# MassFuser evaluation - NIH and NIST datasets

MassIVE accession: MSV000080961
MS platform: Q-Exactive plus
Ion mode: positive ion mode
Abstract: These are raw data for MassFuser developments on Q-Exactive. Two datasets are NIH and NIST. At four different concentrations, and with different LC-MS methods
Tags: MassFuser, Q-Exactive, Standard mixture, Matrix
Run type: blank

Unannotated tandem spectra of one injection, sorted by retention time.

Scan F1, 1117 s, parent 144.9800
(121.9662 100) | (62.9295 15)
(103.9556 10) | (144.9823 4)
(85.0398 3) | (122.9701 1)
(116.9720 1) | (59.0609 1)
(118.9674 1)

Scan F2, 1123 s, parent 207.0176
(115.9642 100) | (165.1139 38)
(84.9599 35) | (133.9748 32)
(80.9481 19) | (184.0020 16)
(124.0877 14) | (143.9976 13)
(73.0653 11) | (148.0872 10)
(166.0986 9) | (165.9921 5)
(125.9867 5) | (156.9913 5)
(190.0979 4) | (83.0609 4)
(149.0603 4) | (149.0719 3)
(102.9701 3) | (68.0910 2)
(65.9169 2) | (98.0867 2)

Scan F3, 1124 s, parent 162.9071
(105.0333 100) | (139.0267 82)
(121.0161 73) | (90.9767 25)
(122.0708 13) | (83.1059 12)
(116.9153 11) | (94.0318 11)
(78.0256 10)

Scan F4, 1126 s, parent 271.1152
(271.1150 100) | (135.0031 7)
(88.0378 5) | (110.9127 5)
(146.8982 4)

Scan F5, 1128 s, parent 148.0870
(123.9645 100) | (64.9276 16)
(148.0867 15) | (124.9682 12)
(105.9538 10) | (105.0335 2)
(80.9480 2) | (121.9662 2)

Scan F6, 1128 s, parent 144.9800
(121.9662 100) | (62.9295 16)
(103.9556 10) | (144.9823 5)
(85.0398 3) | (122.9700 1)
(59.0608 1) | (116.9721 1)

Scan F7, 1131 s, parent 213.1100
(213.1135 100) | (88.0757 11)
(149.9401 3) | (92.0013 2)
(142.8284 2)

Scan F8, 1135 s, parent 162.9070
(139.0272 100) | (105.0339 95)
(121.0164 87) | (140.0823 23)
(122.0713 23)

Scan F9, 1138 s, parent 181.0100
(116.9720 100) | (139.9880 60)
(112.9668 12) | (98.9612 9)
(140.9964 7) | (111.9683 6)
(130.9775 5) | (140.0688 5)
(158.9728 4) | (125.9726 3)
(140.9620 3) | (148.9619 2)
(164.0819 2) | (57.9354 2)
(96.9723 1) | (123.0804 1)
(129.9790 1) | (139.0977 1)
(142.0153 1) | (117.9803 1)
(79.0545 1) | (97.8556 1)
(103.1419 1) | (121.0650 1)

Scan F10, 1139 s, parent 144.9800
(121.9662 100) | (62.9295 16)
(103.9556 10) | (144.9823 5)
(85.0398 3) | (122.9700 1)
(116.9720 1) | (59.0609 1)

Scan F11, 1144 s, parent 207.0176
(115.9642 100) | (165.1138 52)
(133.9747 42) | (84.9598 30)
(80.9482 27) | (184.0018 16)
(73.0652 15) | (148.0867 13)
(143.9969 12) | (124.0867 12)
(165.9910 12) | (166.0974 11)
(83.0607 6) | (125.9865 5)
(156.9903 5) | (190.0974 5)
(116.9713 4) | (102.9707 4)
(86.1179 3) | (176.8925 3)

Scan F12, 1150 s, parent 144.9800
(121.9662 100) | (62.9295 16)
(103.9556 10) | (144.9822 5)
(85.0398 3) | (122.9700 1)
(116.9721 1) | (59.0608 1)

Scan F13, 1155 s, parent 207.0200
(115.9641 100) | (165.1137 55)
(133.9748 39) | (80.9480 30)
(84.9596 23) | (184.0014 22)
(124.0871 15) | (165.9916 12)
(83.0607 10) | (148.0872 10)
(143.9973 9) | (149.0611 7)
(190.0981 6) | (166.0978 6)
(149.0715 5) | (156.9907 5)
(73.0653 5) | (125.9866 4)
(145.9660 3) | (146.1594 2)
(102.9707 2) | (81.0430 2)
(87.0898 2) | (52.0225 2)
(157.8584 2) | (111.9191 2)
(54.9507 2)

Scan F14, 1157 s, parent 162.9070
(121.0160 100) | (139.0268 73)
(105.0335 57) | (90.9766 50)
(123.0791 17) | (95.0607 10)
(74.9632 9)

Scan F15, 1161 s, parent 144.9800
(121.9662 100) | (62.9295 16)
(103.9556 11) | (144.9822 4)
(85.0398 3) | (122.9699 1)
(116.9720 1) | (80.9394 1)

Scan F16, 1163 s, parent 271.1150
(271.1153 100) | (135.0034 13)
(80.9479 5) | (250.8631 4)
(185.2054 4) | (123.8776 3)
(59.0678 3)

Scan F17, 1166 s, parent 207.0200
(115.9642 100) | (165.1135 52)
(133.9748 35) | (80.9482 28)
(84.9598 17) | (124.0870 14)
(184.0016 13) | (190.0977 9)
(83.0606 9) | (165.9912 9)
(148.0870 9) | (166.0976 9)
(143.9971 8) | (73.0651 5)
(149.0714 4) | (125.9861 4)
(149.0601 3) | (147.0807 3)
(100.1122 2) | (59.0609 2)
(73.0285 2) | (58.0656 2)
(125.0723 2)

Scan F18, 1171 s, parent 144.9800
(121.9662 100) | (62.9295 15)
(103.9556 10) | (144.9823 4)
(85.0398 3) | (122.9699 1)
(116.9720 1)

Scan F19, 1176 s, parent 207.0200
(115.9641 100) | (165.1139 42)
(133.9748 36) | (80.9481 33)
(184.0019 18) | (84.9599 14)
(124.0870 12) | (166.0977 11)
(83.0604 10) | (73.0651 9)
(148.0868 9) | (165.9913 8)
(190.0979 6) | (143.9964 6)
(156.9909 3) | (149.0600 2)
(149.0713 2) | (58.0656 2)
(85.9813 2) | (120.9801 2)
(138.9896 2) | (85.0399 2)
(58.9386 1)

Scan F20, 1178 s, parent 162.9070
(121.0162 100) | (139.0268 100)
(90.9768 73) | (105.0336 53)
(122.0714 16) | (123.0801 15)
(140.0823 9) | (99.9785 9)
(64.0555 8)

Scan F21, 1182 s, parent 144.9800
(121.9662 100) | (62.9295 15)
(103.9556 11) | (144.9822 4)
(85.0398 3) | (122.9700 1)
(116.9721 1) | (118.9675 1)

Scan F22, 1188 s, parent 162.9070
(139.0266 100) | (121.0164 97)
(90.9769 80) | (105.0337 22)
(122.0717 17) | (121.0764 15)
(123.0794 14) | (154.1462 10)
(95.0600 10) | (115.9647 10)

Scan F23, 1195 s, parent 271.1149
(271.1150 100) | (135.0031 8)
(230.1401 4) | (184.8899 4)
(136.9196 3) | (120.0543 3)
(86.9627 3) | (54.0259 2)

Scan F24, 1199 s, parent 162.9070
(139.0266 100) | (121.0162 94)
(90.9768 58) | (122.0715 45)
(105.0336 40) | (117.9799 14)
(140.0816 12) | (159.9425 11)

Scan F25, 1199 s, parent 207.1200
(115.9642 100) | (165.1137 45)
(133.9749 31) | (80.9480 30)
(166.0979 13) | (184.0020 11)
(149.0601 11) | (124.0872 10)
(84.9600 9) | (165.9915 8)
(190.0976 8) | (83.0608 7)
(148.0873 7) | (149.0710 5)
(73.0651 4) | (116.9723 3)
(156.9906 3) | (58.0659 2)
(89.0597 2) | (143.9973 2)
(138.9801 2) | (134.1524 2)
(147.0805 2) | (63.0744 1)

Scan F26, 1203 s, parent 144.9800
(121.9662 100) | (62.9295 16)
(103.9556 11) | (144.9823 4)
(85.0398 2) | (122.9699 1)
(116.9721 1) | (118.9674 1)

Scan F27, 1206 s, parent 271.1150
(271.1151 100) | (135.0032 18)
(124.0869 5) | (230.1417 4)
(58.0656 3)

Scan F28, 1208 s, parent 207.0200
(115.9642 100) | (165.1137 42)
(80.9480 36) | (133.9747 32)
(184.0009 14) | (166.0977 12)
(124.0872 12) | (148.0872 10)
(165.9912 8) | (116.9722 7)
(73.0650 6) | (83.0605 4)
(190.0975 4) | (84.9599 3)
(149.0714 3) | (156.9901 3)
(149.0602 3) | (116.0532 2)
(58.0657 2) | (107.0607 2)
(186.0095 2) | (72.9415 2)
(138.9800 2)

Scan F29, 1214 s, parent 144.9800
(121.9662 100) | (62.9295 15)
(103.9556 12) | (144.9823 4)
(85.0398 2) | (122.9699 1)
(116.9721 1)

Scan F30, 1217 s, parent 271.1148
(271.1149 100) | (135.0034 19)
(230.1406 6) | (148.0871 4)
(124.0872 4) | (58.0657 3)
(205.7580 3) | (81.0523 3)
(64.9088 2) | (61.0664 2)

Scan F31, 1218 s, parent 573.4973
(573.4981 100) | (90.9766 18)
(80.9480 17) | (226.9509 8)
(162.9976 6) | (158.9636 5)
(216.9231 5) | (51.0223 4)

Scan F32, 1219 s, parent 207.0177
(115.9641 100) | (165.1139 57)
(80.9481 43) | (133.9748 29)
(184.0015 19) | (165.9918 16)
(124.0872 13) | (166.0983 12)
(190.0980 10) | (148.0874 8)
(149.0714 7) | (73.0654 5)
(83.0608 4) | (116.9720 4)
(156.9909 4) | (147.0810 3)
(167.0806 2) | (149.0607 2)
(89.0600 2) | (143.9975 2)
(110.0095 2) | (125.0644 2)
(107.0611 2) | (90.9770 2)
(115.9052 2) | (55.8939 2)

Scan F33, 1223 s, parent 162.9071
(139.0269 100) | (121.0164 84)
(90.9769 70) | (122.0716 17)
(105.0340 12) | (88.0514 9)

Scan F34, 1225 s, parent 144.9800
(121.9663 100) | (62.9295 14)
(103.9557 12) | (144.9823 4)
(85.0398 2) | (122.9700 1)

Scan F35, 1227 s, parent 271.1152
(271.1150 100) | (135.0028 17)
(230.1407 4) | (225.1089 4)
(223.2740 4) | (189.1141 4)
(70.9562 3) | (80.9857 3)

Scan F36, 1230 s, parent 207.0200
(115.9642 100) | (165.1138 61)
(80.9482 40) | (133.9747 31)
(148.0872 17) | (124.0872 11)
(190.0983 11) | (184.0016 11)
(166.0976 10) | (73.0652 9)
(83.0606 9) | (165.9910 5)
(149.0712 4) | (156.9917 4)
(149.0598 4) | (90.9766 2)
(84.9600 2) | (123.0927 2)

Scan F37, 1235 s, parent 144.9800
(121.9662 100) | (62.9295 16)
(103.9556 11) | (144.9823 4)
(122.9698 1) | (85.0398 1)
(116.9721 1)

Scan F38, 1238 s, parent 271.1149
(271.1148 100) | (135.0034 14)
(225.1086 4) | (162.9977 3)
(92.8605 3)

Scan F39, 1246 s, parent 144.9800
(121.9662 100) | (62.9295 15)
(103.9556 12) | (144.9823 4)
(85.0399 1) | (122.9699 1)

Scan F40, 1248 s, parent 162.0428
(162.0430 100) | (121.0163 93)
(139.0269 85) | (90.9767 27)
(116.9723 6) | (122.0838 5)
(117.9800 5) | (123.9653 5)
(95.0607 5)
